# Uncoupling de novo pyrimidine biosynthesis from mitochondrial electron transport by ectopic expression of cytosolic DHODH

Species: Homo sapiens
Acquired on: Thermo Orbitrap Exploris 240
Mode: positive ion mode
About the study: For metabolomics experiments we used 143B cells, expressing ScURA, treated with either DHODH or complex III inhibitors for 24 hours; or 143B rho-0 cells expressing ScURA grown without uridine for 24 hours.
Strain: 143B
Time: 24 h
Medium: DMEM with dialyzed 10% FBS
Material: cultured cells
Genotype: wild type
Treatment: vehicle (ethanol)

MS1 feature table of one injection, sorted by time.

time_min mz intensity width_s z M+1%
7.74 298.957 3.3e5 10 - -
7.74 551.124 3.2e5 11 1 28
7.74 284.033 1.5e5 5 - -
7.76 263.050 7.3e5 14 - -
7.76 98.984 3.4e5 5 - -
7.76 277.199 2.6e5 7 - -
7.76 441.176 2.4e5 12 - -
7.76 893.292 1.9e5 8 - -
7.76 470.144 1.9e5 12 - -
7.76 103.087 1.4e5 7 - -
7.76 234.077 1.2e5 7 - -
7.77 842.035 6.3e5 6 - -
7.77 493.153 3.6e5 12 - -
7.77 76.021 2.5e5 29 - -
7.77 91.785 1.4e5 5 - -
7.77 364.011 1.3e5 8 - -
7.77 166.108 1.1e5 11 - -
7.79 308.082 4.5e5 19 - -
7.79 799.767 3.9e5 8 - -
7.79 256.176 1.1e5 13 - -
7.80 309.089 8.1e5 17 - -
7.80 306.076 4.3e5 9 - -
7.80 233.059 4.0e5 15 - -
7.80 77.023 3.1e5 11 - -
7.80 224.165 3.0e5 20 - -
7.80 674.224 2.5e5 16 - -
7.80 99.055 2.1e5 12 - -
7.80 184.139 2.1e5 5 - -
7.80 184.118 2.0e5 9 - -
7.80 184.009 1.5e5 7 - -
7.80 175.096 9.6e4 7 - -
7.82 519.179 8.3e5 20 1 24
7.82 893.446 5.5e5 7 - -
7.82 848.374 4.7e5 6 - -
7.82 829.772 2.5e5 6 - -
7.82 272.172 2.3e5 6 - -
7.82 168.123 1.9e5 7 - -
7.84 245.113 7.3e5 14 - -
7.84 184.039 7.3e5 4 - -
7.84 87.044 6.7e5 10 - -
7.84 148.056 5.3e5 6 - -
7.84 798.242 5.0e5 11 - -
7.84 184.097 3.2e5 9 - -
7.84 861.285 2.3e5 9 - -
7.84 88.076 1.7e5 46 - -
7.84 68.353 9.1e4 9 - -
7.85 86.060 8.1e5 10 - -
7.85 179.049 6.2e5 17 - -
7.85 289.049 2.1e5 29 - -
7.85 308.074 1.8e5 10 - -
7.85 97.991 1.5e5 7 - -
7.85 291.065 1.3e5 9 - -
7.85 238.129 1.1e5 5 - -
7.87 361.183 1.0e6 8 - -
7.87 148.056 5.6e5 7 - -
7.87 172.060 4.6e5 9 - -
7.87 162.076 1.8e5 9 - -
7.87 101.060 1.7e5 9 - -
7.87 308.280 1.7e5 34 - -
7.88 184.061 1.0e6 19 - -
7.88 118.086 9.0e5 12 - -
7.88 617.171 2.4e5 25 - -
7.88 234.077 2.2e5 6 - -
7.88 515.135 1.9e5 6 - -
7.88 490.177 1.8e5 5 - -
7.88 161.128 1.7e5 4 - -
7.88 820.224 1.6e5 14 - -
7.90 184.056 7.3e5 19 - -
7.90 523.147 3.9e5 10 - -
7.90 333.177 1.8e5 5 - -
7.90 148.050 1.6e5 7 - -
7.91 706.213 2.0e5 9 - -
7.93 184.089 5.5e5 8 - -
7.93 421.112 5.0e5 6 - -
7.93 514.143 3.6e5 16 - -
7.93 304.187 2.2e5 12 - -
7.93 238.045 2.1e5 6 - -
7.93 207.059 1.6e5 10 - -
7.94 184.106 6.1e5 15 - -
7.94 60.044 5.3e5 11 - -
7.94 198.053 4.4e5 9 - -
7.94 737.382 3.8e5 18 - -
7.94 195.088 2.7e5 17 - -
7.94 131.034 2.5e5 7 - -
7.94 429.103 1.8e5 6 - -
7.94 252.144 1.7e5 20 - -
7.96 353.109 5.5e5 9 - -
7.96 151.097 5.4e5 494 - -
7.96 184.045 5.4e5 10 - -
7.96 351.034 3.3e5 5 - -
7.96 696.205 2.8e5 11 - -
7.96 184.119 2.7e5 23 - -
7.96 149.067 2.0e5 8 - -
7.96 336.274 1.3e5 6 - -
7.97 76.039 1.3e6 13 - -
7.97 184.093 7.6e5 10 - -
7.97 149.057 5.4e5 15 - -
7.97 247.227 1.8e5 40 - -
7.99 71.073 1.7e5 9 - -
8.00 368.137 1.3e6 10 - -
8.00 777.418 1.1e6 6 - -
8.00 91.785 6.1e5 6 - -
8.00 367.116 3.9e5 10 - -
8.00 297.588 3.8e5 11 - -
8.00 893.600 3.3e5 26 - -
8.00 107.053 3.0e5 13 - -
8.00 395.599 1.9e5 6 - -
8.00 80.974 1.8e5 7 - -
8.02 861.132 9.2e5 9 - -
8.02 845.436 4.4e5 9 - -
8.02 222.029 4.2e5 18 - -
8.02 339.108 3.8e5 13 - -
8.02 777.725 3.6e5 7 - -
8.02 480.655 2.6e5 7 - -
8.04 733.272 5.3e5 5 - -
8.04 848.373 3.7e5 8 - -
8.04 845.313 3.4e5 15 - -
8.04 592.162 3.2e5 6 - -
8.04 378.124 2.5e5 7 - -
8.04 60.081 1.4e5 9 - -
8.04 102.091 1.4e5 15 - -
8.04 71.073 1.3e5 9 - -
8.05 86.096 9.4e5 15 - -
8.05 98.984 8.2e5 13 - -
8.05 377.151 8.1e5 9 - -
8.05 572.187 7.7e5 6 - -
8.05 91.785 6.9e5 5 - -
8.05 799.623 6.2e5 9 - -
8.05 561.196 4.4e5 6 - -
8.05 61.134 2.8e5 4 - -
8.05 63.092 2.7e5 8 - -
8.05 397.157 2.2e5 24 - -
8.05 268.139 2.0e5 22 - -
8.07 578.227 8.8e5 8 1 39
8.07 736.713 6.7e5 15 3 77
8.07 774.986 3.0e5 6 - -
8.07 469.663 2.5e5 6 - -
8.07 737.716 1.7e5 6 - -
8.08 184.085 9.1e5 21 - -
8.08 367.111 2.9e5 5 - -
8.08 395.099 2.4e5 7 - -
8.10 777.341 1.2e6 24 - -
8.10 381.151 6.1e5 7 - -
8.10 898.671 3.5e5 8 - -
8.10 834.527 3.0e5 7 - -
8.10 327.008 2.0e5 47 - -
8.10 300.202 1.8e5 370 - -
8.11 428.179 5.5e5 13 - -
8.11 176.097 3.0e5 7 - -
8.11 248.160 2.8e5 5 - -
8.11 256.175 1.3e5 6 - -
8.13 582.211 3.0e5 6 - -
8.13 246.156 2.4e5 10 - -
8.13 844.032 1.7e5 7 - -
8.13 834.292 1.6e5 16 - -
8.13 310.096 1.2e5 20 - -
8.14 777.573 4.2e5 8 - -
8.14 162.076 3.1e5 11 - -
8.14 861.055 2.9e5 21 - -
8.14 101.079 2.2e5 384 - -
8.14 548.172 1.7e5 5 - -
8.14 168.123 1.5e5 18 - -
8.16 351.199 5.9e5 6 - -
8.16 387.191 3.5e5 9 - -
8.16 158.092 2.4e5 9 - -
8.16 133.097 2.1e5 7 - -
8.16 146.081 2.1e5 104 - -
8.16 234.077 1.7e5 19 - -
8.16 271.227 1.7e5 379 - -
8.17 791.155 9.5e5 11 1 27
8.17 842.286 9.4e5 26 - -
8.17 177.100 7.4e5 9 1 14
8.17 171.149 6.8e5 424 - -
8.17 70.065 3.9e5 9 - -
8.17 114.055 3.8e5 10 - -
8.17 842.535 3.6e5 7 - -
8.17 470.144 2.6e5 14 - -
8.17 837.112 2.4e5 6 - -
8.17 141.066 1.6e5 9 - -
8.17 588.076 1.1e5 4 - -
8.17 252.144 1.0e5 37 - -
8.17 336.275 9.3e4 53 - -
8.19 115.087 9.1e5 8 - -
8.19 783.185 5.2e5 7 1 27
8.19 176.098 4.2e5 7 - -
8.19 116.071 3.6e5 12 - -
8.19 813.137 3.5e5 6 - -
8.19 799.694 2.9e5 6 - -
8.19 160.073 2.0e5 8 - -
8.19 99.055 1.4e5 35 - -
8.19 250.093 1.3e5 11 - -
8.20 176.107 3.4e5 10 - -
8.20 836.947 2.8e5 9 - -
8.20 518.220 2.8e5 8 - -
8.20 893.367 2.6e5 6 - -
8.20 159.072 1.7e5 6 - -
8.20 275.053 1.1e5 8 - -
8.22 186.078 1.2e6 5 - -
8.22 755.142 5.2e5 13 1 29
8.22 298.097 2.8e5 12 - -
8.22 777.727 2.4e5 8 - -
8.22 345.106 1.9e5 12 - -
8.22 834.139 1.7e5 15 - -
8.22 416.112 1.4e5 6 - -
8.22 228.028 1.3e5 10 - -
8.22 149.081 1.0e5 27 - -
8.22 163.054 1.0e5 11 - -
8.24 67.566 8.4e5 6 - -
8.24 230.991 5.6e5 13 - -
8.24 187.001 4.0e5 11 - -
8.24 86.060 2.6e5 36 - -
8.24 829.986 2.3e5 7 - -
8.24 485.130 2.0e5 15 - -
8.24 93.541 1.8e5 35 - -
8.24 893.909 1.5e5 15 - -
8.24 800.052 1.4e5 8 - -
8.24 74.024 1.3e5 17 - -
8.24 264.055 1.1e5 14 - -
8.24 336.140 1.1e5 9 - -
8.24 306.076 1.0e5 13 - -
8.25 841.534 1.3e6 35 - -
8.25 88.039 6.3e5 12 - -
8.25 232.986 2.2e5 13 - -
8.25 838.199 1.8e5 13 1 51
8.25 100.039 1.8e5 46 - -
8.25 188.997 1.7e5 12 - -
8.25 329.005 1.7e5 48 - -
8.25 489.193 1.7e5 15 - -
8.25 217.107 1.1e5 34 - -
8.27 741.127 1.0e6 11 1 26
8.27 323.002 1.8e5 9 - -
8.27 225.196 1.3e5 30 - -
8.27 114.091 1.1e5 358 - -
8.27 254.160 9.9e4 7 - -
8.27 344.228 9.4e4 7 - -
8.28 67.566 8.7e5 4 - -
8.28 834.216 2.6e5 9 - -
8.28 845.312 1.7e5 6 - -
8.28 93.550 1.6e5 28 - -
8.28 870.037 1.5e5 7 - -
8.28 797.047 1.3e5 8 - -
8.28 199.181 1.2e5 364 - -
8.28 93.513 9.0e4 28 - -
8.28 163.133 8.9e4 34 - -
8.28 332.186 8.4e4 9 - -
8.30 842.453 3.4e5 17 - -
8.30 116.034 3.2e5 11 - -
8.30 861.210 2.6e5 10 - -
8.30 834.370 1.6e5 9 - -
8.30 213.094 1.3e5 4 - -
8.30 771.647 1.2e5 8 - -
8.30 240.144 1.2e5 6 - -
8.30 272.258 9.0e4 70 - -
8.30 246.079 8.4e4 6 - -
8.31 315.080 7.0e5 8 - -
8.31 776.878 6.2e5 30 - -
8.31 357.009 3.7e5 10 - -
8.31 359.007 2.6e5 8 - -
8.31 799.909 1.3e5 7 - -
8.31 834.061 1.1e5 7 - -
8.31 829.845 1.1e5 6 - -
8.31 285.119 9.8e4 11 - -
8.31 194.102 7.1e4 7 - -
8.33 842.202 1.2e6 33 - -
8.33 490.177 1.1e6 12 1 19
8.33 184.069 1.1e6 5 - -
8.33 355.012 7.4e5 10 - -
8.33 310.113 1.5e5 7 - -
8.33 93.523 1.3e5 31 - -
8.33 381.080 1.3e5 9 - -
8.33 429.040 1.2e5 8 - -
8.33 843.118 1.1e5 15 - -
8.33 340.028 1.1e5 8 - -
8.33 130.159 8.3e4 47 - -
8.33 845.501 7.8e4 4 - -
8.34 90.091 4.6e5 16 - -
8.34 477.165 3.4e5 11 - -
8.34 721.817 2.4e5 3 - -
8.34 837.199 2.2e5 14 - -
8.34 845.439 1.9e5 11 - -
8.34 489.115 1.7e5 9 - -
8.34 339.264 1.3e5 19 - -
8.34 170.096 1.0e5 25 - -
8.34 97.991 1.0e5 27 - -
8.34 155.154 8.2e4 5 - -
8.36 448.166 2.0e5 12 - -
8.36 838.448 2.0e5 4 - -
8.36 172.116 2.0e5 43 - -
8.36 707.222 1.5e5 7 - -
8.36 721.959 1.2e5 11 - -
8.36 100.112 1.2e5 45 - -
8.36 166.086 7.5e4 9 - -
8.38 388.181 1.2e6 14 1 16
8.38 631.075 3.1e5 27 - -
8.38 446.187 3.0e5 13 - -
8.38 834.525 1.3e5 13 - -
8.38 462.182 1.2e5 7 - -
8.38 843.699 9.5e4 6 - -
8.38 199.169 8.7e4 7 - -
8.38 882.592 8.3e4 10 - -
8.39 163.060 6.6e5 16 - -
8.39 145.050 3.2e5 17 - -
8.39 85.028 2.0e5 19 - -
8.39 652.053 1.7e5 17 - -
8.39 213.094 1.4e5 7 - -
8.39 892.710 1.3e5 7 - -
8.39 773.875 1.3e5 16 - -
8.39 191.111 9.8e4 25 - -
8.39 838.617 9.6e4 7 - -
8.39 156.991 8.4e4 19 - -
8.39 123.040 7.1e4 6 - -
8.41 276.119 9.0e5 12 1 12
8.41 608.063 2.3e5 7 - -
8.41 882.807 1.9e5 11 - -
8.41 342.140 1.8e5 13 - -
8.41 840.282 1.5e5 7 3 116
8.41 226.180 1.4e5 35 - -
8.41 97.028 1.3e5 19 - -
8.41 843.034 1.3e5 19 3 109
8.41 196.080 1.2e5 27 - -
8.41 256.176 1.2e5 363 - -
8.41 836.697 1.0e5 8 - -
8.41 87.044 9.1e4 20 - -
8.42 231.098 8.3e5 12 1 9
8.42 776.801 2.8e5 15 - -
8.42 840.533 2.3e5 11 - -
8.42 546.203 2.3e5 10 - -
8.42 721.674 2.2e5 20 - -
8.42 214.099 1.8e5 18 - -
8.42 882.665 1.8e5 8 - -
8.42 893.754 1.6e5 7 - -
8.42 212.102 1.4e5 20 - -
8.42 144.048 1.3e5 20 - -
8.42 653.147 1.3e5 20 - -
8.42 844.123 1.2e5 8 - -
8.42 178.123 8.5e4 51 - -
8.42 834.447 8.3e4 7 - -
8.44 892.375 2.9e5 9 - -
8.44 127.039 2.3e5 17 - -
8.44 223.118 2.2e5 367 - -
8.44 829.700 1.1e5 6 - -
8.44 166.107 1.0e5 15 - -
8.45 853.940 2.6e5 6 - -
8.45 838.116 2.0e5 19 - -
8.45 241.031 1.9e5 19 - -
8.45 777.727 1.7e5 9 - -
8.45 869.751 1.5e5 6 - -
8.45 892.458 1.4e5 21 - -
8.45 400.244 1.2e5 30 - -
8.45 228.196 9.4e4 26 - -
8.45 813.324 9.3e4 7 - -
8.47 239.139 1.3e6 35 1 12
8.47 212.099 3.7e5 6 - -
8.47 122.071 2.9e5 20 - -
8.47 415.175 2.6e5 10 - -
8.47 893.600 2.2e5 14 - -
8.47 284.197 2.1e5 26 - -
8.47 204.080 1.8e5 7 - -
8.47 93.532 1.5e5 34 - -
8.47 212.088 1.3e5 26 - -
8.47 776.724 1.1e5 8 - -
8.48 407.166 6.0e5 10 1 18
8.48 67.677 3.7e5 8 - -
8.48 241.155 3.1e5 48 - -
8.48 96.044 2.0e5 16 - -
8.48 169.069 1.9e5 16 - -
8.48 870.038 1.7e5 6 - -
8.48 829.772 1.6e5 9 - -
8.48 843.453 1.4e5 12 - -
8.48 837.950 1.3e5 14 3 122
8.48 254.160 9.6e4 311 - -
8.50 284.053 5.1e5 13 - -
8.50 572.068 2.6e5 13 - -
8.50 302.064 2.5e5 19 - -
8.50 69.457 2.2e5 11 - -
8.50 306.181 1.9e5 24 - -
8.50 835.697 1.7e5 19 - -
8.50 882.879 1.6e5 7 - -
8.50 152.023 1.3e5 14 - -
8.50 869.894 1.1e5 8 - -
8.50 505.143 7.1e4 4 - -
8.51 892.626 2.1e5 8 - -
8.51 809.012 1.6e5 13 - -
8.51 838.366 1.4e5 19 - -
8.51 836.780 1.2e5 10 - -
8.51 777.800 1.2e5 10 - -
8.51 608.131 9.5e4 14 - -
8.53 777.495 6.9e5 21 - -
8.53 608.121 2.5e5 22 - -
8.53 836.864 1.6e5 9 - -
8.53 721.889 1.6e5 13 - -
8.53 829.916 1.5e5 6 - -
8.53 840.702 1.3e5 17 - -
8.53 266.109 1.3e5 15 - -
8.55 144.066 1.2e6 15 1 8
8.55 126.055 4.2e5 13 - -
8.55 841.367 2.2e5 13 - -
8.55 98.060 1.8e5 18 - -
8.55 850.200 1.7e5 18 - -
8.55 843.700 1.6e5 5 - -
